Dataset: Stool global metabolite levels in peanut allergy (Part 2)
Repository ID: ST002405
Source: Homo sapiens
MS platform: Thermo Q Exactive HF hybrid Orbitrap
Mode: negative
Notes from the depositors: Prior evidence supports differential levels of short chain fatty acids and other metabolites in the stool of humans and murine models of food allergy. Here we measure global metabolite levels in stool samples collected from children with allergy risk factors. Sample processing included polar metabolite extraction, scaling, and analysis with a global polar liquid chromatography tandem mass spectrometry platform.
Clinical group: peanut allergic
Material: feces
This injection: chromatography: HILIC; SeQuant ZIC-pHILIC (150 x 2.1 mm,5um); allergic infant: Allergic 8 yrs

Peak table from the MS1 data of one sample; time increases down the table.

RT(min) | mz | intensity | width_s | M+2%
3.85 | 235.0609 | 4.3e4 | 27 | -
3.85 | 98.9658 | 4.1e4 | 8 | -
3.85 | 122.9667 | 3.9e4 | 9 | -
3.85 | 453.3229 | 3.4e4 | 10 | -
3.88 | 123.0444 | 7.7e4 | 16 | -
3.88 | 128.0836 | 6.8e4 | 7 | -
3.88 | 233.0929 | 5.7e4 | 22 | -
3.90 | 138.0189 | 2.0e5 | 20 | -
3.90 | 233.0851 | 8.1e4 | 19 | -
3.90 | 133.0482 | 5.6e4 | 6 | -
3.90 | 80.0107 | 5.1e4 | 19 | -
3.90 | 248.0561 | 3.9e4 | 14 | -
3.90 | 91.0366 | 3.8e4 | 30 | -
3.90 | 171.0116 | 3.7e4 | 17 | -
3.90 | 143.0707 | 3.4e4 | 10 | -
3.92 | 88.0392 | 7.6e4 | 23 | -
3.92 | 181.9910 | 6.9e4 | 15 | -
3.92 | 128.0346 | 3.7e4 | 21 | -
3.94 | 113.0068 | 1.1e5 | 13 | -
3.94 | 273.0616 | 9.3e4 | 29 | -
3.94 | 73.0285 | 9.3e4 | 9 | -
3.94 | 208.0612 | 7.1e4 | 27 | -
3.94 | 346.2321 | 6.6e4 | 17 | -
3.94 | 100.8191 | 6.5e4 | 11 | -
3.94 | 235.1701 | 4.7e4 | 13 | -
3.94 | 93.0176 | 3.5e4 | 14 | -
3.97 | 187.0607 | 1.5e5 | 13 | -
3.97 | 133.0319 | 7.2e4 | 13 | -
3.97 | 176.0709 | 6.7e4 | 28 | -
3.97 | 114.9354 | 6.2e4 | 14 | -
3.97 | 311.0772 | 4.6e4 | 22 | -
3.97 | 93.0003 | 4.0e4 | 10 | -
3.97 | 91.0052 | 3.5e4 | 17 | -
3.99 | 92.0207 | 6.3e4 | 18 | -
3.99 | 172.9906 | 4.8e4 | 10 | -
3.99 | 89.0081 | 3.5e4 | 30 | -
4.02 | 80.0106 | 5.9e4 | 28 | -
4.02 | 153.0313 | 5.0e4 | 9 | -
4.05 | 143.1073 | 1.4e5 | 25 | -
4.05 | 159.1020 | 4.8e4 | 17 | -
4.05 | 93.0003 | 4.1e4 | 6 | -
4.05 | 323.0772 | 3.9e4 | 7 | -
4.07 | 215.1396 | 1.2e5 | 58 | -
4.07 | 133.0321 | 9.5e4 | 15 | -
4.07 | 430.9836 | 6.6e4 | 28 | -
4.07 | 90.0268 | 5.8e4 | 7 | -
4.07 | 74.9896 | 5.1e4 | 21 | -
4.07 | 239.0922 | 5.0e4 | 13 | -
4.07 | 185.5395 | 4.1e4 | 23 | -
4.07 | 202.1077 | 3.7e4 | 18 | -
4.07 | 284.0057 | 3.3e4 | 21 | -
4.09 | 138.0190 | 1.2e5 | 11 | -
4.09 | 87.0441 | 9.3e4 | 28 | -
4.09 | 146.0241 | 7.7e4 | 13 | -
4.09 | 343.1034 | 7.3e4 | 14 | -
4.09 | 201.0764 | 6.9e4 | 21 | -
4.09 | 171.1386 | 6.5e4 | 21 | -
4.09 | 98.0237 | 6.5e4 | 26 | -
4.09 | 201.1131 | 5.9e4 | 18 | -
4.09 | 165.0554 | 5.3e4 | 12 | -
4.09 | 95.9791 | 5.3e4 | 19 | -
4.09 | 319.0824 | 5.2e4 | 21 | -
4.09 | 93.0179 | 4.1e4 | 17 | -
4.09 | 124.0397 | 3.6e4 | 7 | -
4.09 | 259.0980 | 3.5e4 | 10 | -
4.11 | 154.0868 | 1.9e5 | 34 | -
4.11 | 157.1228 | 1.5e5 | 52 | -
4.11 | 166.9568 | 5.7e4 | 25 | -
4.11 | 170.9752 | 4.3e4 | 7 | -
4.11 | 195.0294 | 3.8e4 | 12 | -
4.11 | 122.9667 | 3.8e4 | 7 | -
4.11 | 189.0761 | 3.4e4 | 8 | -
4.11 | 463.0001 | 3.4e4 | 9 | -
4.13 | 109.0285 | 1.5e5 | 17 | -
4.13 | 127.0757 | 9.4e4 | 13 | -
4.13 | 286.1777 | 6.1e4 | 20 | -
4.13 | 114.9353 | 5.9e4 | 8 | -
4.13 | 225.0401 | 5.3e4 | 21 | -
4.13 | 125.0347 | 5.2e4 | 9 | -
4.13 | 434.9781 | 4.4e4 | 21 | -
4.13 | 101.0984 | 3.9e4 | 14 | -
4.13 | 197.0450 | 3.4e4 | 17 | -
4.16 | 185.0380 | 1.1e5 | 16 | -
4.16 | 115.0392 | 7.8e4 | 22 | -
4.16 | 91.0389 | 7.1e4 | 14 | -
4.16 | 125.0236 | 6.1e4 | 13 | -
4.16 | 214.0012 | 6.1e4 | 33 | -
4.16 | 103.9978 | 4.7e4 | 26 | -
4.18 | 255.0873 | 5.2e4 | 23 | -
4.20 | 100.8189 | 1.0e5 | 4 | -
4.20 | 101.0236 | 9.7e4 | 42 | -
4.20 | 101.3013 | 9.6e4 | 14 | -
4.20 | 432.9807 | 7.3e4 | 25 | -
4.20 | 101.0963 | 6.5e4 | 40 | -
4.20 | 90.9704 | 5.9e4 | 26 | -
4.20 | 101.0484 | 4.8e4 | 18 | -
4.20 | 238.0715 | 4.0e4 | 7 | -
4.22 | 103.0640 | 1.9e5 | 32 | -
4.22 | 128.0833 | 7.7e4 | 5 | -
4.22 | 101.0699 | 6.9e4 | 33 | -
